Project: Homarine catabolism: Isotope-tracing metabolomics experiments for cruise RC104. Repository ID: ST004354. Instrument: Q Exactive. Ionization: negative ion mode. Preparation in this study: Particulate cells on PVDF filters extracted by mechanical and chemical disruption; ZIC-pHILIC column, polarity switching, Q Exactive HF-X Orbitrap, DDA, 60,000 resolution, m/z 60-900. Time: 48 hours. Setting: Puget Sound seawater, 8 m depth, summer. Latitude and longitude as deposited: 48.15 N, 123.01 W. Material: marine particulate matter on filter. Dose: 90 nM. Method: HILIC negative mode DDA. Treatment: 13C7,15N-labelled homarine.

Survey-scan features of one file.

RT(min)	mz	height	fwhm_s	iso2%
12.82	61.0191	3.0e4	28	-
12.82	211.9121	1.9e4	9	-
12.82	154.0112	1.8e4	24	-
12.82	136.8618	1.5e4	9	-
12.83	61.0167	5.3e4	5	-
12.83	134.0348	4.3e4	7	-
12.83	138.0661	2.7e4	11	-
12.83	190.0727	2.5e4	11	-
12.83	230.0001	2.0e4	24	-
12.83	154.0863	1.3e4	47	-
12.85	61.0007	1.2e5	11	-
12.85	163.0615	5.5e4	14	-
12.85	187.9869	1.7e4	29	-
12.85	122.0235	1.6e4	9	-
12.88	206.1623	1.5e4	14	-
12.88	160.9532	1.4e4	72	-
12.90	133.0261	3.4e4	6	-
12.90	288.9577	1.7e4	17	-
12.92	107.0357	4.0e4	8	-
12.94	73.0282	3.2e4	59	-
12.94	129.0181	2.0e4	36	-
12.94	199.1695	1.4e4	30	-
12.97	80.0104	2.7e4	24	-
12.97	106.9424	2.3e4	86	-
12.97	96.0554	2.0e4	9	-
12.97	118.0214	1.7e4	23	-
12.99	131.0351	5.9e4	12	-
12.99	157.0510	4.8e4	10	-
12.99	171.0667	4.5e4	22	-
12.99	133.0508	3.8e4	13	-
12.99	159.0666	3.0e4	12	-
12.99	437.1146	2.0e4	15	-
12.99	146.0349	1.4e4	18	-
13.01	136.8618	1.9e4	10	-
13.01	199.0188	1.7e4	18	-
13.01	150.0299	1.6e4	29	-
13.01	116.0340	1.5e4	39	-
13.03	133.0325	2.7e4	9	-
13.03	827.2670	2.3e4	24	-
13.03	198.0780	1.6e4	19	-
13.05	66.0085	2.1e4	12	-
13.07	61.0358	2.8e4	22	-
13.07	61.9980	2.4e4	23	-
13.12	167.9962	9.3e4	29	-
13.12	61.1149	7.1e4	11	-
13.12	210.9858	2.3e4	36	-
13.12	261.9129	1.8e4	15	-
13.12	61.0031	1.5e4	87	-
13.12	192.9752	1.3e4	6	-
13.13	177.0396	2.8e4	22	-
13.13	190.9179	2.5e4	82	-
13.13	399.0461	2.3e4	19	-
13.13	61.0255	1.6e4	14	-
13.15	101.0231	5.8e4	28	-
13.18	323.0284	2.1e4	35	-
13.20	94.9629	4.1e4	42	-
13.20	275.1248	3.1e4	19	-
13.20	87.0074	2.2e4	82	-
13.22	92.9743	1.4e4	38	-
13.22	117.0908	1.4e4	35	-
13.26	61.1150	6.8e4	7	-
13.26	61.0168	5.0e4	9	-
13.26	316.9013	1.8e4	13	-
13.26	232.1298	1.4e4	5	-
13.28	136.8619	1.6e4	18	-
13.30	61.0004	1.1e5	30	-
13.30	421.0751	3.5e4	19	-
13.30	273.1567	2.4e4	19	-
13.30	245.9135	1.7e4	21	-
13.32	301.1628	2.4e4	21	-
13.32	212.0252	1.5e4	94	-
13.37	211.2788	4.6e4	19	-
13.37	76.9967	1.7e4	20	-
13.37	255.9227	1.5e4	29	-
13.37	199.1696	1.4e4	62	-
13.39	175.0239	8.0e4	24	-
13.39	131.0338	3.4e4	21	-
13.43	214.0808	1.2e5	6	-
13.43	66.0084	2.9e4	10	-
13.43	212.2366	1.5e4	21	-
13.43	248.9729	1.5e4	15	-
13.43	194.9692	1.4e4	29	-
13.45	61.0168	4.4e4	10	-
13.45	159.0666	2.7e4	11	-
13.45	61.0255	1.8e4	28	-
13.45	152.0455	1.5e4	32	-
13.45	110.0235	1.4e4	34	-
13.47	333.0590	6.5e4	19	-
13.47	61.1149	6.1e4	7	-
13.47	121.0283	5.9e4	19	-
13.47	136.8619	1.6e4	25	-
13.49	259.1409	5.6e4	15	-
13.53	61.1150	6.9e4	7	-
13.53	140.0107	5.7e4	26	-
13.53	302.9212	1.3e4	20	-
13.55	115.0024	7.6e4	29	-
13.55	137.0265	3.8e4	27	-
13.55	166.0217	2.0e4	19	-
13.55	164.0455	1.5e4	21	-
13.57	94.9629	4.3e4	59	-
13.57	135.0194	2.1e4	11	-
13.57	503.1616	1.7e4	28	-
13.57	136.0232	1.5e4	24	-
13.59	214.0805	1.1e5	17	-
13.59	61.0162	4.2e4	7	-
13.59	322.0444	1.6e4	24	-
13.61	61.0007	1.0e5	9	-
13.61	61.1148	6.7e4	9	-
13.61	182.0120	1.5e4	22	-
13.61	301.9243	1.3e4	17	-
13.64	274.9090	1.6e4	12	-
13.66	340.9161	1.7e4	52	-
13.66	61.0365	1.7e4	6	-
13.66	250.9219	1.6e4	5	-
13.66	212.0265	1.6e4	32	-
13.68	93.0081	2.9e4	11	-
13.68	230.9668	2.2e4	81	-
13.68	117.0908	1.6e4	37	-
13.68	179.0552	1.6e4	18	-
13.68	143.9777	1.5e4	36	-
13.70	134.0348	7.1e4	15	-
13.70	118.0398	5.1e4	11	-
13.70	61.0168	4.3e4	6	-
13.70	133.0508	3.8e4	16	-
13.70	212.0173	3.7e4	98	-
13.70	211.9111	1.8e4	11	-
13.70	152.9853	1.7e4	19	-
13.70	190.0726	1.5e4	12	-
13.70	271.9005	1.4e4	41	-
13.72	141.9653	2.1e4	35	-
13.72	290.9220	1.3e4	45	-
13.74	241.9229	2.6e4	10	-
13.74	171.1382	1.6e4	51	-
13.77	172.9759	7.8e4	104	-
13.77	61.1149	7.2e4	8	-
13.77	191.9748	6.4e4	104	-
13.77	211.2789	4.2e4	14	-
13.77	134.9847	1.5e4	21	-
13.79	274.9445	1.7e4	75	-
13.81	188.9536	4.0e4	76	-
13.81	356.8937	2.0e4	41	-
13.81	124.0157	1.4e4	33	-
13.83	150.9584	4.0e4	85	-
13.83	93.0164	2.1e4	102	-
13.85	142.9620	2.4e4	22	-
13.87	222.9294	3.1e4	77	-
13.87	101.0343	2.2e4	72	-
13.89	61.1151	7.8e4	7	-
13.89	61.0360	3.5e4	13	-
13.89	300.9237	2.8e4	53	-
13.89	134.9596	2.5e4	9	-
13.89	164.9385	2.2e4	65	-
13.89	216.0883	2.0e4	15	-
13.89	264.9428	2.0e4	36	-
13.89	201.0773	1.8e4	22	-
13.89	193.9724	1.8e4	23	-
13.89	271.9005	1.6e4	15	-
13.89	165.0772	1.6e4	22	-
13.89	220.9440	1.3e4	29	-
13.94	258.9439	2.4e4	42	-
13.94	261.9130	2.1e4	10	-
13.94	264.9106	1.4e4	51	-
13.96	61.0168	6.2e4	10	-
13.96	238.9482	2.3e4	41	-
13.96	212.2365	1.7e4	33	-
13.98	214.9330	2.9e4	43	-
13.98	211.9116	2.0e4	18	-
13.98	142.9797	1.6e4	16	-
13.98	280.9053	1.4e4	28	-
13.98	194.9693	1.4e4	26	-
14.01	100.9843	8.9e4	175	-
14.01	206.1623	1.6e4	82	-
14.02	206.9518	1.2e5	103	-
14.02	61.0364	1.7e4	10	-
14.02	156.9385	1.7e4	48	-
14.02	255.9225	1.3e4	8	-
14.04	61.0007	1.2e5	9	-
14.04	147.0665	4.4e4	10	-
14.04	263.9115	2.2e4	18	-
14.04	146.0349	1.9e4	32	-
14.06	150.9584	4.5e4	27	-
14.06	284.2675	1.5e4	36	-
14.06	241.0114	1.5e4	16	-
14.08	174.9735	2.8e4	57	-
14.08	116.0191	1.8e4	23	-
14.10	149.9616	3.6e4	111	-
14.10	272.9240	3.3e4	57	-
14.10	177.0773	2.9e4	7	-
14.10	61.9980	2.8e4	61	-
14.10	180.9572	2.8e4	80	-
14.10	119.0238	2.6e4	7	-
14.10	150.0298	2.3e4	8	-
14.10	139.0501	2.1e4	8	-
14.10	274.9091	1.8e4	23	-
14.10	173.0459	1.8e4	25	-
14.10	202.0727	1.8e4	18	-
14.10	94.0033	1.6e4	22	-
14.10	94.9125	1.6e4	14	-
14.10	174.0663	1.5e4	17	-
14.10	135.0300	1.5e4	11	-
14.10	110.0235	1.4e4	11	-
14.13	145.0509	1.2e5	13	-
14.13	120.0555	9.2e4	16	-
14.13	122.0348	8.9e4	6	-
14.13	136.0505	8.0e4	33	-
14.13	107.0238	6.6e4	7	-
14.13	86.0234	6.4e4	36	-
14.13	111.0551	5.9e4	8	-
14.13	99.0187	5.0e4	61	-
14.13	97.0394	4.5e4	29	-
14.13	133.0508	4.5e4	21	-
14.13	65.9972	3.6e4	9	-
14.13	162.0663	3.3e4	16	-
14.13	137.0345	3.2e4	23	-
14.13	111.0187	3.2e4	10	-
14.13	125.0344	2.6e4	22	-
14.13	152.0455	2.6e4	6	-
14.13	172.0620	2.5e4	8	-
14.13	96.0554	2.5e4	36	-
14.13	134.0712	2.3e4	15	-
14.13	173.9767	2.1e4	47	-
14.13	135.0552	2.0e4	19	-
14.13	161.0459	1.9e4	19	-
14.13	166.0612	1.8e4	17	-
14.13	84.0190	1.8e4	20	-
14.13	127.0501	1.7e4	33	-
14.13	118.0034	1.6e4	52	-
14.13	104.0241	1.6e4	16	-
14.13	100.0027	1.5e4	26	-
14.15	61.0005	1.1e5	12	-
14.15	257.9472	1.9e4	67	-
14.15	264.4120	1.5e4	14	-
14.15	222.9142	1.4e4	10	-
14.17	248.9650	2.2e4	72	-
14.17	288.9578	1.7e4	63	-
14.17	242.4232	1.4e4	15	-
14.20	214.0808	1.2e5	6	-
14.20	144.9744	2.3e4	38	-
14.21	156.9421	6.3e4	84	-
14.21	198.9554	4.6e4	82	-
14.21	208.9492	3.6e4	103	-
14.21	267.9023	1.4e4	10	-
14.23	259.0222	7.2e4	24	-
14.23	149.0081	2.1e4	24	-
14.23	245.9135	1.4e4	19	-
14.25	207.9524	3.5e4	77	-
14.25	121.0282	3.4e4	21	-
14.27	192.9717	7.2e4	108	-
14.27	100.0391	2.2e4	32	-
14.27	109.0758	1.9e4	86	-
14.29	256.9463	4.4e4	81	-
14.29	164.0455	1.9e4	28	-
14.29	150.0298	1.8e4	8	-
14.29	123.0188	1.8e4	9	-
14.29	298.9031	1.7e4	18	-
14.29	157.0105	1.5e4	46	-
14.32	274.9217	1.4e4	14	-
14.34	116.0241	2.1e4	33	-
14.34	665.2147	2.0e4	18	-
14.34	138.0298	1.6e4	9	-
14.34	166.0613	1.4e4	10	-
14.36	94.0285	2.0e4	11	-
14.38	252.9208	3.6e4	5	-
14.38	96.0078	2.3e4	45	-
14.38	211.9119	1.7e4	14	-
14.40	176.9317	6.1e4	6	-
14.40	91.0208	5.9e4	98	-
14.40	210.9074	4.3e4	6	-
14.42	256.8766	3.9e4	5	-
14.42	200.9855	2.6e4	8	-
14.46	93.0333	1.1e5	173	-
14.48	141.0003	8.6e4	15	-
14.52	215.0093	1.0e5	5	-
14.81	96.8904	1.2e5	5	-
14.83	194.8770	7.1e4	12	-
14.90	205.1593	9.9e4	102	-
14.90	117.0181	4.8e4	23	-
14.92	88.0028	6.9e4	6	-
14.92	232.8831	6.1e4	7	-
14.94	254.8941	4.4e4	12	-
14.95	212.8743	6.1e4	10	-
14.95	256.8767	4.7e4	10	-
14.98	215.0093	7.3e4	146	-
14.98	132.8667	3.9e4	30	-
14.99	145.0509	8.3e4	7	-
14.99	78.9176	5.7e4	7	-
14.99	210.0590	5.2e4	31	-
15.01	154.9646	6.4e4	9	-
15.01	211.2791	6.1e4	7	-
15.01	212.0171	3.7e4	17	-
15.02	92.9586	6.6e4	35	-
15.04	154.9124	3.5e4	9	-
15.04	73.0282	3.2e4	9	-
15.06	283.6359	3.5e4	522	-
15.09	218.8940	6.9e4	7	-
15.09	121.0283	5.2e4	4	-
15.11	212.1314	4.2e4	12	-
15.13	212.0940	9.5e4	39	-
15.13	133.0314	3.7e4	5	-
15.15	123.9009	5.2e4	64	-
15.15	336.8336	3.4e4	16	-
15.15	102.0547	3.1e4	48	-
15.15	134.8638	2.4e4	26	-
15.17	212.0544	8.9e4	14	-
15.17	212.1225	1.5e4	14	-
15.19	128.0341	2.2e4	22	-
15.19	336.8461	2.1e4	15	-
15.19	76.0027	1.5e4	10	-
15.19	211.9085	1.4e4	10	-
15.21	107.0431	7.2e4	17	-
15.21	131.0351	5.7e4	16	-
15.21	157.0510	5.6e4	12	-
15.21	93.0081	4.7e4	13	-
15.21	119.0238	3.4e4	8	-
15.21	198.0779	2.2e4	12	-
15.21	84.0271	1.6e4	20	-
15.23	114.9005	1.4e4	8	-
15.23	156.0557	1.3e4	40	-
15.26	61.1150	7.8e4	10	-
15.26	165.0184	1.6e4	16	-
15.27	211.2791	5.0e4	19	-
15.27	238.8784	3.2e4	38	-
15.27	272.8542	3.0e4	25	-
15.30	212.0175	3.2e4	12	-
15.32	171.1381	1.5e4	37	-
15.34	356.8241	1.6e4	14	-
15.34	212.0259	1.5e4	14	-
15.36	121.0283	2.9e4	12	-
15.39	211.0665	1.5e4	25	-
15.40	194.9298	9.9e4	63	-
15.40	176.9317	7.0e4	63	-
15.40	137.9397	6.4e4	18	-
15.40	61.0168	4.4e4	5	-
15.40	196.9276	2.9e4	48	-
15.40	212.1323	2.9e4	8	-
15.40	253.9217	2.0e4	60	-
15.40	296.8691	1.7e4	39	-
15.42	131.0351	5.7e4	12	-
15.42	110.0428	2.8e4	21	-
15.47	61.0005	8.8e4	7	-
15.47	212.0546	8.4e4	12	-
15.47	76.0027	1.3e4	27	-
15.49	121.0283	2.5e4	10	-
15.49	142.0400	1.9e4	18	-
15.49	125.8991	1.8e4	26	-
15.49	176.0821	1.5e4	22	-
15.51	210.9074	5.1e4	78	-
15.53	292.9135	2.0e4	79	-
15.55	131.0351	8.9e4	37	-
15.55	174.0664	2.0e4	21	-
15.55	161.0459	1.9e4	14	-
15.55	118.0034	1.6e4	24	-
15.55	200.0934	1.5e4	22	-
15.55	212.2369	1.5e4	14	-
15.55	122.0711	1.4e4	19	-
15.58	212.1323	3.2e4	8	-
15.58	192.9093	2.1e4	68	-
15.58	105.9347	1.6e4	37	-
15.59	61.0008	8.7e4	9	-
15.59	211.2787	4.1e4	23	-
15.59	354.8596	1.5e4	26	-
15.62	121.0282	2.8e4	5	-
15.62	235.1209	1.8e4	52	-
15.64	252.9209	4.5e4	75	-
15.64	161.0459	2.0e4	17	-
15.64	372.8576	1.5e4	29	-
15.66	61.0005	9.6e4	10	-
15.66	211.2793	4.5e4	17	-
15.66	61.0166	3.3e4	10	-
15.66	206.1623	1.4e4	51	-
15.68	61.1150	7.4e4	14	-
15.68	190.0726	2.6e4	10	-
15.68	107.0367	2.1e4	28	-
15.68	119.0602	2.1e4	17	-
15.68	61.0026	1.7e4	46	-
15.68	211.9119	1.7e4	10	-
15.68	201.0773	1.6e4	23	-
15.68	240.8704	1.5e4	18	-
15.70	143.9145	4.7e4	69	-
15.70	96.9761	3.4e4	12	-
15.70	276.8798	1.5e4	26	-
15.70	238.8697	1.4e4	11	-
15.74	214.0807	1.2e5	11	-
15.74	137.9397	4.5e4	13	-
15.74	128.9668	3.6e4	51	-
15.74	121.0282	2.8e4	8	-
15.79	178.9293	1.4e4	26	-
15.81	121.0283	2.6e4	19	-
15.83	141.0003	6.2e4	23	-
15.83	120.9710	1.5e4	14	-
15.83	151.0615	1.4e4	36	-
15.88	234.9226	2.7e4	75	-
15.88	308.8912	2.0e4	15	-
15.88	125.8989	1.6e4	34	-
15.88	158.9554	1.4e4	52	-
15.88	95.0602	1.4e4	16	-
15.90	61.0007	9.1e4	5	-
15.90	61.1148	5.7e4	4	-
15.90	61.0362	2.4e4	15	-
15.90	254.9184	2.1e4	67	-
